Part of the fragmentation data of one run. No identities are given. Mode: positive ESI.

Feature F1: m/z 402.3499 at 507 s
402.350: 100
137.059: 44
177.091: 32
138.066: 21
136.052: 13
150.068: 8
400.367: 8
163.076: 8
149.097: 6
151.073: 4
178.097: 4
121.063: 4
191.105: 4
91.057: 3
135.082: 3
122.071: 3
159.116: 2
79.058: 2

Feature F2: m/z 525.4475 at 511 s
525.450: 100
250.251: 58
506.491: 24
98.983: 14
264.268: 10
251.257: 8
268.260: 6
507.498: 5
82.067: 5
240.267: 5
256.262: 4
236.239: 4
238.248: 3
122.105: 3
209.137: 3
231.107: 3
522.597: 3
92.016: 3

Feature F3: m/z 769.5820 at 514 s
769.579: 100
311.293: 36
767.639: 35
117.090: 11
199.170: 7
87.043: 7
108.085: 6
175.134: 5
233.175: 4
137.106: 3
210.075: 3
766.614: 3
765.638: 3
99.082: 3
166.125: 3
164.071: 3
350.194: 3
312.300: 3

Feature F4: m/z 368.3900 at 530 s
368.393: 100
88.078: 10
364.434: 8
172.172: 6
253.116: 6
117.092: 5
326.349: 5
97.065: 4

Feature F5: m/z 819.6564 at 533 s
255.231: 100
283.262: 99
227.201: 20
311.295: 19
256.235: 18
284.267: 18
312.298: 3
228.205: 3

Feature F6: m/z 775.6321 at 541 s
255.232: 100
283.263: 92
284.267: 21
256.236: 14
311.295: 13
227.200: 13
228.205: 4
312.298: 2

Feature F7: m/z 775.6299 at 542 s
283.263: 100
255.232: 83
311.295: 32
227.202: 26
284.266: 17
256.236: 14
228.202: 7
257.235: 4
285.267: 4
87.045: 3
175.132: 3
117.090: 2

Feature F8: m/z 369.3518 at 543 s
369.354: 100
147.116: 53
161.131: 47
121.098: 25
117.072: 25
81.068: 22
135.122: 20
107.084: 16
175.146: 15
95.040: 13
201.160: 12
285.011: 12
79.053: 11
131.088: 11
271.243: 11
119.087: 10
149.143: 10
150.134: 10

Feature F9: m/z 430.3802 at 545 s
165.090: 100
430.379: 85
149.095: 20
177.093: 18
166.096: 14
137.092: 11
163.109: 11
205.119: 10
136.086: 10
98.983: 8
109.099: 8
119.087: 7
121.060: 6
401.334: 6
428.401: 6
191.103: 6
201.125: 5
197.080: 5

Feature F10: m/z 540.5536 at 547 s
522.542: 100
284.306: 36
256.275: 36
523.546: 27
266.292: 26
267.297: 25
540.551: 23
256.232: 14
95.089: 13
311.308: 11
255.298: 11
257.276: 11
285.303: 10
524.543: 10
109.103: 9
283.296: 9
525.561: 8
460.200: 8

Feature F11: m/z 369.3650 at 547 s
369.364: 100
161.138: 29
147.122: 23
135.123: 19
81.072: 13
109.106: 11
175.154: 11
149.138: 11
119.088: 11
95.090: 11
105.075: 9
189.167: 8
257.233: 8
93.073: 8
133.104: 7
259.245: 7
215.188: 6
123.121: 6

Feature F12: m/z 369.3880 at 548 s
369.388: 100
147.131: 31
161.148: 23
95.094: 18
175.167: 14
119.097: 13
135.130: 13
81.078: 11
109.111: 11
93.079: 8
259.270: 7
105.080: 7
287.301: 7
83.093: 7
243.235: 7
189.181: 7
203.201: 6
133.114: 6

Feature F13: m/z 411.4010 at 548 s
411.401: 100
81.079: 27
147.131: 6
82.083: 5
205.206: 5
109.116: 5
161.110: 4
135.129: 4
169.120: 4
173.147: 4
129.079: 4
146.121: 4
409.427: 4
187.170: 4
201.147: 4
171.135: 3
197.155: 3
275.294: 3

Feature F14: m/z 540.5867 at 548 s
522.575: 100
284.322: 57
540.593: 35
523.576: 34
302.333: 16
256.294: 15
254.312: 11
538.581: 7
95.095: 7
537.585: 7
266.304: 7
282.309: 7
299.335: 6
267.317: 6
524.588: 6
257.291: 5
525.588: 5
264.289: 4

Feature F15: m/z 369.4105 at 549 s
369.410: 100
147.140: 24
161.158: 22
135.138: 15
175.176: 12
81.083: 9
243.247: 9
107.103: 8
83.099: 7
133.122: 7
95.098: 6
109.119: 6
121.121: 6
233.262: 6
217.229: 6
149.154: 6
215.215: 6
259.283: 5

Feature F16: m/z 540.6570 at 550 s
522.641: 100
540.652: 39
523.647: 29
256.320: 28
284.357: 28
302.375: 21
282.339: 15
109.128: 11
95.106: 9
524.646: 8
79.071: 6
501.293: 6
137.164: 5
172.156: 5
309.340: 5
96.112: 5
283.233: 4
311.369: 4

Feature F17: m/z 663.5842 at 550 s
439.288: 100
663.581: 96
495.362: 77
607.509: 64
383.214: 49
551.433: 36
608.511: 32
327.142: 28
496.363: 27
251.094: 27
440.290: 20
328.145: 17
147.147: 12
552.443: 10
660.585: 6
609.521: 6
384.218: 6
363.246: 4

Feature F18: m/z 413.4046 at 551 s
413.407: 100
109.071: 42
97.072: 37
411.395: 15
123.085: 13
227.190: 13
83.091: 11
135.128: 11
261.279: 10
107.094: 9
161.145: 7
311.316: 7
189.173: 7
132.067: 6
81.077: 6
89.067: 6
107.056: 6
77.045: 6

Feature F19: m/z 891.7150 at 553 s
283.264: 100
284.268: 18
311.295: 13
255.233: 11
312.301: 3
285.272: 2

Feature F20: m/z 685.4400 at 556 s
685.438: 100
665.467: 6
283.264: 5
664.476: 4
497.281: 4
609.413: 4
670.988: 3
384.146: 3
175.161: 3
558.674: 3
255.231: 3
387.257: 3
440.204: 3
88.075: 2
125.097: 2
201.167: 2
311.306: 2
284.264: 2

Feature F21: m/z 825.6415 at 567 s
825.645: 100
283.260: 3
284.265: 3
821.687: 2
285.268: 1
164.071: 1
311.296: 1
822.713: 1
549.267: 1
256.243: 1
822.630: 1

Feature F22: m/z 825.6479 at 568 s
825.645: 100
283.263: 4
284.264: 2
821.706: 1
312.299: 1
256.234: 1

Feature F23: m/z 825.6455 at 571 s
825.644: 100
283.265: 2
284.265: 2
821.691: 1
569.407: 1
822.696: 1
823.643: 1
256.237: 1

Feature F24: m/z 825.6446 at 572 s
825.645: 100
283.265: 3
284.267: 1
255.232: 1
821.691: 1
311.298: 1
822.694: 1
285.265: 1
569.409: 1
823.632: 1

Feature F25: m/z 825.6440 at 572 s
825.644: 100
283.264: 4
284.265: 3
821.697: 1
255.234: 1
822.684: 1
256.229: 1
820.850: 1

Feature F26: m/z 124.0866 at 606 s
124.086: 100
101.511: 5

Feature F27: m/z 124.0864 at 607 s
124.087: 100
83.062: 10

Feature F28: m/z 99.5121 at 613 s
97.010: 100
88.003: 44
98.007: 39
93.956: 8
78.000: 7
97.124: 7
96.007: 6
87.008: 6
89.005: 5
74.938: 4

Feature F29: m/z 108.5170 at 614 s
106.015: 100
87.006: 45
97.010: 36
96.010: 23
77.019: 17
88.001: 12
98.010: 11
101.948: 9
86.006: 8
97.949: 7
100.004: 6

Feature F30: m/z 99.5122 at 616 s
96.009: 100
97.009: 85
87.004: 64
88.006: 15
98.007: 11
88.024: 10
95.003: 7
90.949: 7
96.101: 6
74.938: 5
89.002: 4

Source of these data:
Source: Homo sapiens
Acquired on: maXis
Extract: 90% ethanol
Method: RP C18 LC-MS/MS positive, maXis qTOF
Material: feces (swab extract)
Dataset: AMG 500 antibiotics 09222016
Keywords: Fecal, American Gut, antibiotic
Accession: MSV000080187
